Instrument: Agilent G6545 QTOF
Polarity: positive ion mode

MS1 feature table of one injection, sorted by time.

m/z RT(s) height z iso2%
271.096 143 3.3e3 - -
589.238 143 2.9e3 - -
363.142 143 1.1e4 1 -
520.275 143 9.1e3 1 -
502.207 143 8.4e3 1 -
576.207 143 8.4e3 - -
317.280 143 7.9e3 1 -
506.168 143 7.0e3 1 -
269.081 143 5.7e3 1 -
564.173 143 3.8e3 - -
473.141 143 2.8e3 - -
711.177 144 1.3e4 1 13
342.213 144 9.0e3 1 -
307.142 144 6.1e3 2 -
163.133 144 3.9e3 - -
733.157 144 3.6e3 1 -
635.194 144 6.6e3 - -
522.200 144 6.1e3 - -
219.102 144 5.6e3 - -
433.167 144 5.4e3 - -
636.225 144 5.2e3 1 -
439.216 144 3.2e3 - -
733.281 144 3.1e3 1 -
331.173 145 1.1e4 - -
806.249 145 6.3e3 1 -
373.143 145 4.1e3 - -
335.075 145 3.4e3 - -
561.176 145 3.2e3 - -
317.157 145 1.4e4 1 -
449.207 145 7.5e3 - -
483.127 145 7.0e3 1 -
179.065 145 5.7e3 - -
688.226 145 5.3e3 1 -
103.054 145 3.7e3 - -
545.126 146 1.9e4 1 -
281.223 146 1.5e4 1 -
369.152 146 7.9e3 - -
229.045 146 6.6e3 2 -
603.253 146 5.8e3 - -
360.180 146 5.6e3 - -
